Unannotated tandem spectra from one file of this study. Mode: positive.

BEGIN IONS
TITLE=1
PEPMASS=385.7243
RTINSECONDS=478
213.9564 60
244.5963 32
253.6019 33
258.6124 100
END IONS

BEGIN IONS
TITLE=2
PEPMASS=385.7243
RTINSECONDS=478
213.9563 74
258.6123 100
END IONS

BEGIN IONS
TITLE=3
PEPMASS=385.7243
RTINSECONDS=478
213.9564 67
258.6126 100
END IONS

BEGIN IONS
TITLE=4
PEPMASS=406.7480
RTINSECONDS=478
406.7479 100
END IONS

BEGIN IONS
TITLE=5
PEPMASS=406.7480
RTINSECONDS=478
86.0964 64
309.1512 70
327.1618 85
337.1824 84
355.1928 100
END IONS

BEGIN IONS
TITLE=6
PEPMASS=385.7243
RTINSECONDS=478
213.9563 70
258.6125 100
END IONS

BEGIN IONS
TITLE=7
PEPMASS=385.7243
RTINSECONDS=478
213.9564 66
244.5966 36
253.6019 37
258.6124 100
END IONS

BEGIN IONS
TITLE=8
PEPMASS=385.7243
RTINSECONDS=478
213.9565 78
258.6125 100
END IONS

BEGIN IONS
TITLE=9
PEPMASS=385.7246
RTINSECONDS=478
385.7248 100
END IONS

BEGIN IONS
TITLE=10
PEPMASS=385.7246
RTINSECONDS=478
213.9564 69
244.5968 37
258.6125 100
END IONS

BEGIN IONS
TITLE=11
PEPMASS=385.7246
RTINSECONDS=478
213.9565 74
258.6125 100
END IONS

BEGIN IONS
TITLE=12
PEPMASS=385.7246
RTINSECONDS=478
258.6125 100
END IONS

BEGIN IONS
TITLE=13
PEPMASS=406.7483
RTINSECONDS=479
86.0965 67
309.1514 68
327.1618 88
337.1827 90
355.1931 100
END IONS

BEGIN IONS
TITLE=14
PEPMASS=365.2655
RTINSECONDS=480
251.0813 3
305.2446 5
365.2657 100
END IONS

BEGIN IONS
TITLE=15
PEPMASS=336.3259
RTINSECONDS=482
336.3259 100
END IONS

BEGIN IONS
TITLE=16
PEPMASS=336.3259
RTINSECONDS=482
319.2995 80
336.3260 100
END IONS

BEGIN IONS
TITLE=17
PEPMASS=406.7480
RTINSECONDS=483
86.0965 56
309.1512 75
327.1618 88
337.1823 93
355.1930 100
END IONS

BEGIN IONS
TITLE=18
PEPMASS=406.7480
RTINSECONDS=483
86.0964 68
309.1510 79
327.1617 91
337.1822 92
355.1931 100
END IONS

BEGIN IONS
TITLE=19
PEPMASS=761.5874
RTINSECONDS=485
760.5831 100
761.5875 42
END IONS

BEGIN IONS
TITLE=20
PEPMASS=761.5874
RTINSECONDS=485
124.9998 5
184.0734 100
185.0768 15
761.5952 89
END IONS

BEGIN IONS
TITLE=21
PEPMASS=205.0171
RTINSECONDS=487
205.0172 100
END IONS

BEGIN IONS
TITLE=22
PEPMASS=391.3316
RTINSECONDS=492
391.3316 100
END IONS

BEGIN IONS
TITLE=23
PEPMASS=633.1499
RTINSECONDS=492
377.3201 23
378.3233 7
391.3316 26
392.3350 7
395.3308 14
396.3339 4
628.1945 45
629.1949 26
630.1927 17
631.1921 7
633.1499 100
END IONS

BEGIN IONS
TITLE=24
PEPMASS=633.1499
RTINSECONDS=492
633.1502 100
END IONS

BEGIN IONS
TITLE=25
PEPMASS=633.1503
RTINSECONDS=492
633.1508 100
END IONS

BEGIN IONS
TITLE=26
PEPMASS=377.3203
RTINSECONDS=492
69.0701 19
377.3212 100
END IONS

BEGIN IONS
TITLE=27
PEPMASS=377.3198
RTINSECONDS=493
377.3199 100
END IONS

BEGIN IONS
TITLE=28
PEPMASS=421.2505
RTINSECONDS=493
337.2345 19
377.3199 84
378.3232 24
413.2659 16
421.2506 100
END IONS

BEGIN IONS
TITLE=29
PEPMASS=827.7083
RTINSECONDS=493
827.7087 100
END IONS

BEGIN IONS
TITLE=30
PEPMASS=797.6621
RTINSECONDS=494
81.0699 2
95.0855 2
543.4370 4
797.6627 100
END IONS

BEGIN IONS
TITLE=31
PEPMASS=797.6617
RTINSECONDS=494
797.6619 100
END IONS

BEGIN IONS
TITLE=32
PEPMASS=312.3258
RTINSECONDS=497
312.3261 100
312.3619 9
END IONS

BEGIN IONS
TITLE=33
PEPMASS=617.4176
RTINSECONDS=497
617.4177 100
END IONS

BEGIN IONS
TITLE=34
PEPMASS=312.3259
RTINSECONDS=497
88.0758 5
312.3264 100
END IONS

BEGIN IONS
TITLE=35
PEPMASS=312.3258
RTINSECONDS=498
312.3260 100
END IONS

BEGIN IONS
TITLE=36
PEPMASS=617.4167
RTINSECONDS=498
617.4172 100
END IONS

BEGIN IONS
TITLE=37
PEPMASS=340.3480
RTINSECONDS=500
338.3416 100
END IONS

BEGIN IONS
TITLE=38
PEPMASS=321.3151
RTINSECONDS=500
321.3151 100
END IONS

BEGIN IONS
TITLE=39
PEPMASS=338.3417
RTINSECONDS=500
321.3152 19
338.3416 100
END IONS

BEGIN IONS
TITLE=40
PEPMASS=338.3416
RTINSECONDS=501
256.2636 37
338.3418 100
END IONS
